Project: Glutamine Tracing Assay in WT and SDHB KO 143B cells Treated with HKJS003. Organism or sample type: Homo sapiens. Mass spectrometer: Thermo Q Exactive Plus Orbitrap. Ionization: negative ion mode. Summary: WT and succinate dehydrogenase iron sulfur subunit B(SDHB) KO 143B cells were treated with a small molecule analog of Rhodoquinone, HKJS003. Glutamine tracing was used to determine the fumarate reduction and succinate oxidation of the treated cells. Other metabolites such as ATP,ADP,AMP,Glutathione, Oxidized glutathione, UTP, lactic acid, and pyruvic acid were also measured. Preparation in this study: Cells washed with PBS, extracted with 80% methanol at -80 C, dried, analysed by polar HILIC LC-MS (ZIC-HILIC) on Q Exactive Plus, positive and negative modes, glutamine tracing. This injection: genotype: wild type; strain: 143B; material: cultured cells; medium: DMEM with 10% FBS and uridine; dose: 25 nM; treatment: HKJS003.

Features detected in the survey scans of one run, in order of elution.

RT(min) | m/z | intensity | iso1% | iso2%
16.00 | 238.073 | 6.8e4 | 12 | -
16.00 | 283.095 | 6.5e4 | - | -
16.00 | 223.083 | 6.3e4 | - | -
16.00 | 262.095 | 6.2e4 | - | -
16.00 | 204.077 | 6.1e4 | - | -
16.00 | 105.037 | 6.0e4 | - | -
16.00 | 252.090 | 6.0e4 | - | -
16.00 | 236.079 | 5.8e4 | - | -
16.00 | 260.079 | 5.8e4 | - | -
16.00 | 294.111 | 5.7e4 | - | -
16.00 | 247.095 | 5.4e4 | - | -
16.00 | 266.116 | 5.3e4 | - | -
16.00 | 249.090 | 5.2e4 | - | -
16.00 | 156.894 | 5.1e4 | - | -
16.00 | 280.096 | 5.1e4 | - | -
16.00 | 235.074 | 5.0e4 | - | -
16.00 | 270.111 | 5.0e4 | - | -
16.05 | 150.001 | 6.2e4 | - | -
16.08 | 169.123 | 6.5e4 | - | -
16.10 | 118.932 | 5.8e4 | - | -
16.13 | 125.060 | 6.0e4 | - | -
16.13 | 99.027 | 5.5e4 | - | -
16.13 | 160.892 | 5.1e4 | - | -
16.17 | 186.157 | 6.3e4 | - | -
16.17 | 164.071 | 5.9e4 | - | -
16.20 | 159.030 | 2.6e5 | - | -
16.20 | 160.062 | 2.5e5 | - | -
16.20 | 203.057 | 2.5e5 | - | -
16.20 | 104.024 | 1.8e5 | - | -
16.20 | 176.082 | 1.5e5 | - | -
16.20 | 94.040 | 1.4e5 | - | -
16.20 | 118.004 | 1.4e5 | - | -
16.20 | 97.003 | 1.4e5 | - | -
16.20 | 174.041 | 1.3e5 | - | -
16.20 | 146.046 | 1.3e5 | - | -
16.20 | 206.068 | 1.1e5 | - | -
16.20 | 178.073 | 1.0e5 | - | -
16.20 | 164.057 | 1.0e5 | - | -
16.20 | 72.992 | 9.9e4 | - | -
16.20 | 221.068 | 8.9e4 | - | -
16.20 | 160.070 | 8.6e4 | - | -
16.20 | 188.046 | 8.6e4 | - | -
16.20 | 209.068 | 8.3e4 | - | -
16.20 | 216.052 | 7.9e4 | - | -
16.20 | 207.052 | 7.9e4 | - | -
16.20 | 176.065 | 7.8e4 | - | -
16.20 | 139.061 | 7.4e4 | - | -
16.20 | 121.003 | 7.3e4 | - | -
16.20 | 96.019 | 6.5e4 | - | -
16.20 | 192.041 | 6.3e4 | - | -
16.20 | 227.094 | 5.8e4 | - | -
16.20 | 123.066 | 5.8e4 | - | -
16.20 | 233.104 | 5.3e4 | - | -
16.22 | 210.078 | 3.0e5 | - | -
16.22 | 135.019 | 2.6e5 | - | -
16.22 | 135.067 | 2.4e5 | - | -
16.22 | 217.073 | 2.3e5 | - | -
16.22 | 185.046 | 2.2e5 | - | -
16.22 | 203.093 | 2.2e5 | - | -
16.22 | 142.040 | 2.2e5 | - | -
16.22 | 176.057 | 2.1e5 | - | -
16.22 | 241.084 | 2.0e5 | - | -
16.22 | 165.077 | 2.0e5 | - | -
16.22 | 143.036 | 1.9e5 | - | -
16.22 | 219.088 | 1.9e5 | - | -
16.22 | 230.105 | 1.9e5 | - | -
16.22 | 169.051 | 1.9e5 | - | -
16.22 | 170.046 | 1.8e5 | - | -
16.22 | 244.084 | 1.7e5 | - | -
16.22 | 144.019 | 1.6e5 | - | -
16.22 | 123.030 | 1.6e5 | - | -
16.22 | 182.056 | 1.6e5 | - | -
16.22 | 192.077 | 1.5e5 | - | -
16.22 | 207.088 | 1.5e5 | - | -
16.22 | 115.029 | 1.4e5 | - | -
16.22 | 246.100 | 1.4e5 | - | -
16.22 | 220.084 | 1.3e5 | - | -
16.22 | 194.056 | 1.2e5 | - | -
16.22 | 109.003 | 1.2e5 | - | -
16.22 | 181.072 | 1.2e5 | - | -
16.22 | 136.014 | 1.2e5 | - | -
16.22 | 231.100 | 1.1e5 | - | -
16.22 | 269.116 | 1.0e5 | - | -
16.22 | 186.042 | 1.0e5 | - | -
16.22 | 215.068 | 1.0e5 | - | -
16.22 | 158.054 | 9.4e4 | - | -
16.22 | 132.031 | 9.4e4 | - | -
16.22 | 106.044 | 9.3e4 | - | -
16.22 | 124.014 | 9.2e4 | - | -
16.22 | 168.077 | 9.1e4 | - | -
16.22 | 149.082 | 8.3e4 | - | -
16.22 | 197.057 | 8.3e4 | - | -
16.22 | 143.045 | 8.0e4 | - | -
16.22 | 204.052 | 7.8e4 | - | -
16.22 | 233.068 | 7.8e4 | - | -
16.22 | 106.036 | 7.6e4 | - | -
16.22 | 175.025 | 7.4e4 | - | -
16.22 | 225.078 | 7.4e4 | - | -
16.22 | 125.071 | 7.4e4 | - | -
16.22 | 265.085 | 7.1e4 | - | -
16.22 | 281.116 | 6.7e4 | - | -
16.22 | 238.085 | 6.2e4 | - | -
16.22 | 165.030 | 6.0e4 | - | -
16.22 | 170.072 | 5.6e4 | - | -
16.22 | 149.071 | 5.6e4 | - | -
16.22 | 243.089 | 5.5e4 | - | -
16.22 | 224.058 | 5.4e4 | - | -
16.22 | 256.095 | 5.3e4 | - | -
16.22 | 228.053 | 5.3e4 | - | -
16.22 | 151.070 | 5.2e4 | - | -
16.22 | 226.085 | 5.2e4 | - | -
16.22 | 164.115 | 5.1e4 | - | -
16.27 | 161.913 | 7.2e4 | - | -
16.32 | 196.910 | 5.0e4 | - | -
16.34 | 117.019 | 1.5e5 | - | -
16.34 | 216.853 | 5.3e4 | - | -
16.42 | 183.102 | 5.2e4 | - | -
